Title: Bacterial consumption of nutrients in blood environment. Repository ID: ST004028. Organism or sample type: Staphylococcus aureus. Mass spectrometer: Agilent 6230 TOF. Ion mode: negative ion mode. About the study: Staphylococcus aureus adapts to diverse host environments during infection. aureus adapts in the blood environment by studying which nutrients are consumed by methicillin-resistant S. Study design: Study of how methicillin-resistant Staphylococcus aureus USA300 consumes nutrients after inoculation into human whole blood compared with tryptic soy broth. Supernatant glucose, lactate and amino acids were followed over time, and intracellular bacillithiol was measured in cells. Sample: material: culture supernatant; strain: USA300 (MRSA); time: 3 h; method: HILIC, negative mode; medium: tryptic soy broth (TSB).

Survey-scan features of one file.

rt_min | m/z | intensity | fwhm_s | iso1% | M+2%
11.53 | 459.206 | 2.5e4 | 10 | - | -
11.53 | 713.403 | 2.3e4 | 6 | 43 | -
11.53 | 463.259 | 2.3e4 | 6 | 44 | -
11.53 | 425.213 | 2.2e4 | 8 | - | -
11.53 | 612.369 | 1.9e4 | 5 | - | -
11.53 | 583.314 | 1.3e4 | 7 | - | -
11.53 | 672.361 | 1.1e4 | 9 | - | -
11.53 | 590.381 | 9.7e3 | 4 | - | -
11.53 | 572.329 | 9.4e3 | 6 | - | -
11.53 | 626.376 | 8.3e3 | 7 | - | -
11.53 | 342.127 | 7.0e3 | 4 | - | -
11.53 | 745.387 | 6.2e3 | 11 | - | -
11.55 | 558.320 | 2.1e4 | 11 | - | -
11.55 | 282.137 | 2.1e4 | 5 | - | -
11.55 | 504.245 | 1.8e4 | 8 | - | -
11.55 | 263.072 | 1.6e4 | 6 | - | -
11.55 | 590.306 | 1.5e4 | 7 | - | -
11.55 | 470.267 | 1.5e4 | 9 | - | -
11.55 | 578.281 | 1.3e4 | 4 | 61 | -
11.55 | 160.976 | 1.2e4 | 5 | - | -
11.55 | 159.979 | 1.1e4 | 6 | - | -
11.55 | 148.948 | 8.2e3 | 5 | - | -
11.55 | 351.080 | 7.8e3 | 4 | - | -
11.55 | 732.396 | 6.4e3 | 5 | - | -
11.55 | 389.097 | 6.2e3 | 4 | - | -
11.56 | 340.160 | 3.6e4 | 8 | 24 | -
11.56 | 327.065 | 2.0e4 | 7 | - | -
11.56 | 571.300 | 2.0e4 | 5 | - | -
11.56 | 631.354 | 1.6e4 | 8 | - | -
11.56 | 582.356 | 1.0e4 | 12 | - | -
11.56 | 767.446 | 8.8e3 | 5 | - | -
11.56 | 987.499 | 8.0e3 | 8 | - | -
11.58 | 400.176 | 4.0e4 | 9 | 27 | 41
11.58 | 174.955 | 3.8e4 | 8 | - | -
11.58 | 624.280 | 3.0e4 | 6 | 42 | -
11.58 | 459.275 | 2.9e4 | 4 | - | -
11.58 | 532.283 | 2.7e4 | 6 | 38 | 27
11.58 | 602.300 | 2.6e4 | 6 | 33 | 21
11.58 | 628.349 | 1.7e4 | 10 | 48 | -
11.58 | 729.401 | 1.5e4 | 6 | - | -
11.58 | 242.942 | 1.0e4 | 7 | - | -
11.58 | 676.321 | 8.8e3 | 5 | - | -
11.58 | 937.522 | 8.4e3 | 4 | - | -
11.58 | 751.386 | 7.4e3 | 4 | - | -
11.58 | 393.186 | 7.0e3 | 7 | - | -
11.58 | 389.038 | 6.9e3 | 5 | - | -
11.58 | 697.415 | 6.6e3 | 13 | - | -
11.58 | 573.299 | 5.9e3 | 17 | - | -
11.60 | 310.150 | 5.0e4 | 6 | 18 | 42
11.60 | 642.293 | 4.5e4 | 11 | 40 | -
11.60 | 367.175 | 4.2e4 | 8 | - | -
11.60 | 446.257 | 3.8e4 | 7 | 27 | -
11.60 | 426.270 | 2.7e4 | 11 | 30 | -
11.60 | 810.452 | 2.4e4 | 8 | 53 | -
11.60 | 416.248 | 2.1e4 | 11 | - | -
11.60 | 658.360 | 2.1e4 | 12 | 48 | -
11.60 | 275.054 | 2.0e4 | 6 | - | -
11.60 | 422.150 | 2.0e4 | 23 | - | -
11.60 | 355.231 | 1.6e4 | 8 | - | -
11.60 | 615.323 | 1.6e4 | 8 | - | -
11.60 | 662.301 | 1.5e4 | 6 | 37 | -
11.60 | 343.043 | 1.4e4 | 8 | - | -
11.60 | 442.260 | 1.4e4 | 10 | - | -
11.60 | 486.236 | 1.3e4 | 4 | - | -
11.60 | 449.175 | 1.2e4 | 11 | - | -
11.60 | 616.315 | 1.1e4 | 12 | - | -
11.60 | 491.264 | 1.1e4 | 9 | - | -
11.60 | 277.186 | 9.8e3 | 7 | - | -
11.60 | 717.396 | 8.5e3 | 8 | - | -
11.60 | 694.333 | 6.1e3 | 7 | - | -
11.61 | 523.265 | 3.9e4 | 7 | 30 | 38
11.61 | 614.333 | 3.9e4 | 9 | - | -
11.61 | 372.224 | 3.7e4 | 10 | - | -
11.61 | 230.075 | 3.0e4 | 9 | - | -
11.61 | 203.055 | 2.7e4 | 10 | - | -
11.61 | 646.310 | 2.2e4 | 17 | 41 | -
11.61 | 753.433 | 1.9e4 | 7 | 51 | -
11.61 | 84.009 | 1.8e4 | 29 | - | -
11.61 | 601.284 | 9.2e3 | 6 | - | -
11.61 | 441.193 | 9.2e3 | 7 | - | -
11.61 | 715.378 | 9.1e3 | 9 | - | -
11.61 | 725.385 | 8.4e3 | 7 | - | -
11.61 | 514.262 | 6.5e3 | 8 | - | -
11.61 | 677.334 | 6.0e3 | 11 | - | -
11.63 | 322.068 | 5.3e4 | 15 | 14 | -
11.63 | 297.046 | 4.7e4 | 13 | 12 | 13
11.63 | 213.084 | 3.0e4 | 12 | - | -
11.63 | 211.082 | 1.9e4 | 10 | - | -
11.63 | 471.213 | 1.3e4 | 6 | - | -
11.63 | 260.134 | 1.2e4 | 7 | - | -
11.63 | 357.138 | 1.1e4 | 15 | - | -
11.63 | 205.054 | 1.1e4 | 7 | - | -
11.63 | 443.260 | 1.0e4 | 15 | - | -
11.63 | 636.405 | 9.4e3 | 16 | - | -
11.63 | 353.172 | 9.1e3 | 5 | - | -
11.63 | 605.260 | 8.5e3 | 5 | - | -
11.63 | 403.164 | 7.3e3 | 13 | - | -
11.63 | 648.331 | 6.3e3 | 20 | - | -
11.63 | 398.189 | 6.2e3 | 5 | - | -
11.63 | 519.249 | 6.1e3 | 4 | - | -
11.65 | 832.423 | 3.5e4 | 8 | 48 | 22
11.65 | 521.283 | 2.4e4 | 12 | - | -
11.65 | 415.182 | 2.1e4 | 11 | - | -
11.65 | 293.133 | 2.0e4 | 6 | - | -
11.65 | 119.946 | 1.5e4 | 13 | - | -
11.65 | 347.159 | 1.5e4 | 9 | - | -
11.65 | 201.123 | 1.4e4 | 10 | - | -
11.65 | 443.130 | 1.3e4 | 18 | - | -
11.65 | 361.162 | 1.2e4 | 4 | - | -
11.65 | 475.235 | 1.2e4 | 9 | - | -
11.65 | 474.241 | 1.2e4 | 9 | - | -
11.65 | 499.171 | 9.1e3 | 15 | - | -
11.65 | 247.058 | 7.4e3 | 23 | - | -
11.65 | 86.988 | 6.9e3 | 15 | - | -
11.65 | 540.277 | 6.5e3 | 12 | - | -
11.65 | 218.961 | 6.4e3 | 13 | - | -
11.65 | 690.310 | 6.4e3 | 6 | - | -
11.66 | 337.163 | 3.7e4 | 12 | - | -
11.66 | 386.239 | 3.1e4 | 9 | - | -
11.66 | 407.215 | 2.5e4 | 7 | - | -
11.66 | 517.282 | 2.3e4 | 11 | 34 | -
11.66 | 402.231 | 2.1e4 | 11 | 28 | -
11.66 | 326.146 | 1.7e4 | 14 | - | -
11.66 | 522.273 | 1.5e4 | 12 | - | -
11.66 | 586.352 | 1.5e4 | 8 | - | -
11.66 | 339.160 | 1.4e4 | 5 | - | -
11.66 | 245.023 | 1.3e4 | 16 | - | -
11.66 | 129.975 | 1.2e4 | 15 | - | -
11.66 | 492.256 | 1.2e4 | 12 | - | -
11.66 | 566.288 | 1.1e4 | 10 | - | -
11.66 | 539.275 | 1.1e4 | 9 | - | -
11.66 | 496.250 | 1.0e4 | 4 | - | -
11.66 | 351.084 | 9.2e3 | 24 | - | -
11.66 | 552.278 | 7.9e3 | 15 | - | -
11.66 | 700.333 | 7.6e3 | 8 | - | -
11.68 | 546.263 | 3.5e4 | 14 | - | -
11.68 | 422.216 | 3.1e4 | 10 | - | -
11.68 | 375.137 | 2.3e4 | 16 | - | -
11.68 | 654.364 | 2.1e4 | 21 | - | -
11.68 | 438.209 | 2.1e4 | 16 | - | -
11.68 | 683.403 | 1.9e4 | 10 | - | -
11.68 | 296.133 | 1.8e4 | 6 | - | -
11.68 | 190.038 | 1.7e4 | 15 | - | -
11.68 | 477.252 | 1.7e4 | 12 | - | -
11.68 | 392.157 | 1.5e4 | 16 | - | -
11.68 | 473.268 | 1.5e4 | 14 | - | -
11.68 | 575.293 | 1.4e4 | 6 | 50 | 50
11.68 | 460.227 | 1.1e4 | 5 | - | -
11.68 | 598.352 | 1.1e4 | 12 | - | -
11.68 | 618.327 | 9.3e3 | 13 | - | -
11.68 | 230.121 | 8.9e3 | 4 | - | -
11.68 | 596.368 | 8.6e3 | 12 | - | -
11.68 | 497.301 | 7.7e3 | 14 | - | -
11.68 | 630.333 | 7.4e3 | 11 | - | -
11.68 | 306.918 | 6.4e3 | 11 | - | -
11.68 | 377.076 | 6.3e3 | 9 | - | -
11.68 | 349.060 | 6.2e3 | 11 | - | -
11.70 | 526.250 | 5.0e4 | 13 | - | -
11.70 | 543.296 | 4.8e4 | 8 | 39 | -
11.70 | 312.129 | 2.5e4 | 11 | - | -
11.70 | 348.108 | 2.1e4 | 6 | - | -
11.70 | 808.398 | 1.8e4 | 9 | 53 | -
11.70 | 1134.651 | 1.8e4 | 21 | 69 | 28
11.70 | 554.301 | 1.7e4 | 7 | - | -
11.70 | 457.275 | 1.5e4 | 9 | - | -
11.70 | 424.206 | 1.3e4 | 8 | - | -
11.70 | 468.223 | 1.2e4 | 11 | - | -
11.70 | 1156.633 | 1.1e4 | 10 | 65 | -
11.70 | 459.247 | 1.0e4 | 10 | - | -
11.70 | 503.251 | 8.2e3 | 15 | - | -
11.70 | 238.930 | 8.2e3 | 13 | - | -
11.70 | 350.104 | 7.7e3 | 5 | - | -
11.70 | 65.999 | 6.1e3 | 21 | - | -
11.70 | 495.208 | 6.0e3 | 6 | - | -
11.70 | 192.035 | 6.0e3 | 13 | - | -
11.70 | 399.155 | 6.0e3 | 5 | - | -
11.71 | 417.163 | 2.7e4 | 8 | - | -
11.71 | 314.132 | 2.5e4 | 9 | - | -
11.71 | 382.185 | 1.8e4 | 13 | - | -
11.71 | 506.226 | 1.6e4 | 8 | - | -
11.71 | 472.240 | 1.3e4 | 4 | - | -
11.71 | 447.228 | 1.2e4 | 10 | - | -
11.71 | 341.217 | 1.1e4 | 11 | - | -
11.71 | 535.246 | 1.1e4 | 14 | - | -
11.71 | 356.154 | 9.8e3 | 15 | - | -
11.71 | 419.163 | 9.2e3 | 7 | - | -
11.71 | 361.071 | 7.1e3 | 15 | - | -
11.71 | 316.947 | 7.0e3 | 13 | - | -
11.71 | 418.177 | 6.4e3 | 11 | - | -
11.73 | 339.091 | 3.7e4 | 17 | - | -
11.73 | 463.285 | 3.6e4 | 6 | 22 | -
11.73 | 1158.093 | 3.2e4 | 30 | 34 | -
11.73 | 277.070 | 2.3e4 | 18 | - | -
11.73 | 463.200 | 2.1e4 | 8 | 41 | -
11.73 | 365.108 | 1.6e4 | 19 | - | -
11.73 | 263.073 | 1.5e4 | 13 | - | -
11.73 | 650.351 | 1.5e4 | 9 | 40 | -
11.73 | 508.251 | 1.4e4 | 7 | - | -
11.73 | 208.933 | 1.2e4 | 9 | - | -
11.73 | 513.299 | 1.2e4 | 17 | - | -
11.73 | 509.246 | 1.1e4 | 9 | - | -
11.73 | 306.090 | 1.1e4 | 7 | - | -
11.73 | 279.068 | 1.0e4 | 18 | - | -
11.73 | 655.365 | 9.7e3 | 22 | - | -
11.73 | 398.246 | 8.6e3 | 7 | - | -
11.73 | 456.266 | 8.5e3 | 5 | - | -
11.73 | 469.210 | 7.7e3 | 12 | - | -
11.73 | 577.304 | 7.6e3 | 5 | - | -
11.73 | 248.041 | 7.0e3 | 32 | - | -
11.73 | 377.193 | 6.8e3 | 14 | - | -
11.75 | 352.109 | 5.0e4 | 9 | - | -
11.75 | 454.232 | 3.8e4 | 8 | 32 | -
11.75 | 298.150 | 3.0e4 | 9 | 21 | -
11.75 | 433.275 | 2.2e4 | 6 | - | -
11.75 | 448.232 | 1.8e4 | 12 | - | -
11.75 | 304.101 | 1.8e4 | 7 | - | -
11.75 | 600.321 | 1.7e4 | 10 | 45 | -
11.75 | 394.185 | 1.4e4 | 14 | - | -
11.75 | 476.219 | 1.4e4 | 10 | - | -
11.75 | 279.128 | 1.3e4 | 8 | - | -
11.75 | 588.331 | 1.3e4 | 12 | - | -
11.75 | 301.113 | 1.2e4 | 9 | - | -
11.75 | 317.180 | 1.2e4 | 12 | - | -
11.75 | 358.204 | 1.1e4 | 7 | - | -
11.75 | 274.093 | 9.9e3 | 9 | - | -
11.75 | 90.132 | 8.7e3 | 6 | - | -
11.75 | 610.311 | 6.6e3 | 12 | - | -
11.75 | 787.436 | 6.4e3 | 6 | - | -
11.75 | 420.110 | 6.3e3 | 5 | - | -
11.76 | 382.120 | 5.1e4 | 10 | - | -
11.76 | 367.153 | 2.6e4 | 8 | - | -
11.76 | 490.244 | 2.2e4 | 9 | - | -
11.76 | 353.156 | 2.1e4 | 12 | - | -
11.76 | 479.274 | 1.0e4 | 6 | - | -
11.76 | 410.194 | 8.9e3 | 14 | - | -
11.76 | 666.294 | 8.4e3 | 8 | - | -
11.76 | 291.091 | 7.3e3 | 7 | - | -
11.78 | 288.122 | 5.1e4 | 8 | 18 | 34
11.78 | 855.492 | 3.9e4 | 10 | 46 | 18
11.78 | 112.039 | 2.6e4 | 23 | - | -
11.78 | 470.226 | 2.4e4 | 11 | - | -
11.78 | 478.239 | 1.0e4 | 4 | - | -
11.78 | 498.213 | 9.5e3 | 6 | - | -
11.78 | 342.139 | 8.9e3 | 17 | - | -
11.78 | 355.152 | 8.4e3 | 12 | - | -
11.78 | 287.169 | 8.3e3 | 8 | - | -
11.78 | 278.964 | 7.7e3 | 24 | - | -
11.78 | 801.362 | 6.4e3 | 10 | - | -
11.78 | 429.237 | 6.1e3 | 14 | - | -
11.80 | 580.203 | 4.7e4 | 10 | 28 | -
11.80 | 408.201 | 2.6e4 | 21 | - | -
11.80 | 512.218 | 2.5e4 | 12 | 30 | -
11.80 | 502.190 | 2.4e4 | 16 | - | -
11.80 | 704.309 | 1.7e4 | 14 | 49 | -
11.80 | 691.378 | 1.3e4 | 8 | 50 | -
11.80 | 504.191 | 1.2e4 | 12 | - | -
11.80 | 350.181 | 8.8e3 | 13 | - | -
11.80 | 280.961 | 8.7e3 | 18 | - | -
11.80 | 677.352 | 7.5e3 | 7 | - | -
11.80 | 570.175 | 7.5e3 | 13 | - | -
11.80 | 300.117 | 6.7e3 | 7 | - | -
11.80 | 282.958 | 6.7e3 | 20 | - | -
11.81 | 682.327 | 4.7e4 | 12 | 41 | 18
11.81 | 346.124 | 3.9e4 | 12 | - | -
11.81 | 889.462 | 1.3e4 | 5 | 49 | -
11.81 | 323.147 | 1.3e4 | 14 | - | -
11.81 | 911.442 | 8.6e3 | 8 | - | -
11.81 | 752.386 | 7.8e3 | 12 | - | -
11.81 | 529.209 | 7.3e3 | 12 | - | -
11.81 | 542.212 | 7.0e3 | 11 | - | -
11.83 | 268.053 | 2.1e4 | 20 | - | -
11.85 | 293.053 | 2.5e4 | 20 | - | -
11.85 | 202.118 | 2.4e4 | 13 | - | -
11.85 | 531.260 | 2.1e4 | 12 | 41 | -
11.85 | 304.090 | 1.8e4 | 9 | - | -
11.85 | 424.197 | 1.6e4 | 11 | - | -
11.85 | 438.075 | 1.5e4 | 8 | - | -
11.85 | 749.296 | 1.3e4 | 10 | 48 | -
11.85 | 701.331 | 1.2e4 | 7 | - | -
11.85 | 1042.502 | 1.1e4 | 10 | 58 | -
11.85 | 440.210 | 8.5e3 | 20 | - | -
11.85 | 306.083 | 7.8e3 | 10 | - | -
11.85 | 1064.484 | 7.4e3 | 11 | 58 | -
11.85 | 771.282 | 6.9e3 | 8 | - | -
11.85 | 413.175 | 6.3e3 | 16 | - | -
11.86 | 370.088 | 4.6e4 | 8 | 16 | -
11.86 | 494.194 | 2.2e4 | 6 | - | -
11.86 | 316.112 | 1.7e4 | 10 | - | -
11.86 | 383.165 | 1.4e4 | 4 | - | -
11.86 | 549.176 | 8.7e3 | 5 | - | -
11.86 | 428.048 | 8.4e3 | 8 | - | -
11.86 | 348.111 | 8.4e3 | 12 | - | -
11.86 | 564.246 | 7.0e3 | 5 | - | -
11.86 | 350.031 | 6.2e3 | 9 | - | -
11.86 | 385.163 | 6.1e3 | 8 | - | -
11.88 | 294.068 | 3.3e4 | 8 | - | -
11.88 | 360.058 | 2.2e4 | 9 | - | -
11.88 | 339.136 | 2.0e4 | 9 | - | -
11.88 | 355.085 | 1.3e4 | 21 | - | -
11.88 | 354.063 | 1.3e4 | 9 | - | -
11.88 | 428.046 | 1.0e4 | 10 | - | -
11.88 | 378.186 | 9.0e3 | 19 | - | -
11.88 | 506.207 | 8.6e3 | 6 | - | -
11.88 | 362.058 | 7.9e3 | 9 | - | -
11.88 | 422.047 | 6.0e3 | 7 | - | -
11.90 | 240.092 | 1.4e4 | 24 | - | -
11.90 | 629.259 | 9.2e3 | 10 | - | -
11.90 | 399.168 | 6.7e3 | 10 | - | -
11.91 | 134.889 | 3.1e4 | 12 | - | -
11.91 | 369.150 | 1.1e4 | 6 | - | -
11.93 | 144.922 | 4.0e4 | 53 | 18 | -
11.95 | 913.459 | 6.2e3 | 4 | - | -
11.96 | 176.825 | 4.8e4 | 11 | - | -
11.96 | 173.830 | 3.0e4 | 11 | - | -
11.96 | 520.219 | 1.6e4 | 9 | - | -
11.96 | 396.113 | 1.3e4 | 10 | - | -
11.96 | 246.852 | 1.0e4 | 10 | - | -
11.98 | 180.861 | 2.6e4 | 11 | - | -
11.98 | 178.862 | 2.1e4 | 13 | - | -
11.98 | 182.859 | 1.8e4 | 12 | - | -
11.98 | 175.827 | 1.1e4 | 9 | - | -
11.98 | 778.481 | 1.1e4 | 16 | 48 | -
11.98 | 248.850 | 1.0e4 | 11 | - | -
11.98 | 250.847 | 7.8e3 | 9 | - | -
11.98 | 340.083 | 6.6e3 | 6 | - | -
12.00 | 350.107 | 7.4e3 | 7 | - | -
12.00 | 184.857 | 7.0e3 | 12 | - | -
12.00 | 148.949 | 6.9e3 | 17 | - | -
12.01 | 388.184 | 9.6e3 | 14 | - | -
12.01 | 173.926 | 8.1e3 | 15 | - | -
12.03 | 760.399 | 2.2e4 | 13 | - | -
12.03 | 190.927 | 8.3e3 | 13 | - | -
12.03 | 242.149 | 6.0e3 | 11 | - | -
12.05 | 164.933 | 1.8e4 | 10 | - | -
12.05 | 180.895 | 1.1e4 | 10 | - | -
12.05 | 187.860 | 8.4e3 | 32 | - | -
12.05 | 378.917 | 7.1e3 | 77 | - | -
12.05 | 166.924 | 6.2e3 | 24 | - | -
12.05 | 128.877 | 6.1e3 | 12 | - | -
12.06 | 174.955 | 3.1e4 | 14 | - | -
12.06 | 238.857 | 1.8e4 | 34 | - | -
12.06 | 126.880 | 9.2e3 | 12 | - | -
12.08 | 240.854 | 1.1e4 | 34 | - | -
12.08 | 111.867 | 6.7e3 | 10 | - | -
12.08 | 860.392 | 6.0e3 | 9 | - | -
12.10 | 402.198 | 3.5e4 | 17 | 23 | -
12.10 | 519.268 | 1.9e4 | 15 | - | -
12.10 | 551.279 | 1.2e4 | 13 | - | -
12.10 | 242.942 | 9.8e3 | 18 | - | -
12.10 | 521.264 | 7.5e3 | 13 | - | -
12.10 | 619.269 | 6.0e3 | 17 | - | -
12.11 | 800.429 | 2.0e4 | 12 | 58 | 20
12.11 | 541.252 | 1.4e4 | 15 | 41 | -
12.11 | 647.334 | 9.4e3 | 11 | - | -
12.11 | 452.211 | 8.2e3 | 17 | - | -
12.11 | 520.201 | 8.1e3 | 10 | - | -
12.11 | 868.416 | 7.5e3 | 13 | 50 | -
12.11 | 217.031 | 7.4e3 | 46 | - | -
12.11 | 597.282 | 6.0e3 | 9 | - | -
12.13 | 384.224 | 4.6e4 | 12 | 23 | -
12.13 | 420.200 | 3.1e4 | 15 | 27 | 40
12.13 | 761.406 | 1.2e4 | 15 | 33 | -
12.13 | 858.387 | 1.1e4 | 14 | 58 | 64
12.13 | 748.312 | 1.0e4 | 9 | - | -
12.13 | 622.320 | 7.0e3 | 14 | - | -
12.15 | 215.031 | 1.7e4 | 62 | - | -
12.15 | 498.215 | 1.5e4 | 13 | - | -
12.15 | 836.411 | 1.1e4 | 10 | 52 | 51
12.15 | 442.183 | 9.4e3 | 16 | - | -
12.15 | 606.281 | 9.3e3 | 30 | 47 | 30
12.15 | 591.309 | 8.3e3 | 10 | - | -
12.15 | 637.315 | 7.4e3 | 12 | 49 | -
12.15 | 520.265 | 7.2e3 | 12 | - | -
12.15 | 232.918 | 6.9e3 | 14 | - | -
12.15 | 325.125 | 6.6e3 | 14 | - | -
12.16 | 237.983 | 5.1e4 | 41 | 10 | 13
12.16 | 523.323 | 4.9e4 | 12 | 32 | 7
12.16 | 559.299 | 2.3e4 | 14 | 37 | 43
12.16 | 995.494 | 1.9e4 | 11 | 62 | 26
12.16 | 581.278 | 1.1e4 | 17 | - | -
12.18 | 849.357 | 7.2e3 | 9 | 54 | -
12.20 | 251.113 | 2.0e4 | 14 | - | -
12.20 | 259.140 | 1.2e4 | 10 | - | -
12.20 | 502.224 | 9.3e3 | 6 | 31 | -
12.20 | 605.252 | 6.1e3 | 13 | - | -
12.20 | 445.235 | 6.0e3 | 12 | - | -
12.21 | 295.110 | 1.7e4 | 14 | 18 | 41
12.21 | 112.937 | 1.6e4 | 34 | - | -
12.21 | 349.163 | 1.0e4 | 14 | 32 | 34
12.23 | 707.373 | 8.3e3 | 13 | 44 | -
12.23 | 491.238 | 8.3e3 | 14 | 46 | -
12.23 | 287.091 | 7.8e3 | 16 | - | -
12.23 | 721.385 | 7.2e3 | 17 | - | -
12.23 | 311.137 | 6.7e3 | 8 | - | -
12.23 | 1037.998 | 6.2e3 | 14 | - | -
12.25 | 360.187 | 2.9e4 | 9 | 23 | -
12.25 | 365.108 | 1.1e4 | 12 | - | -
12.25 | 583.273 | 8.9e3 | 16 | - | -
12.25 | 598.285 | 7.8e3 | 11 | - | -
12.25 | 236.967 | 6.3e3 | 43 | - | -
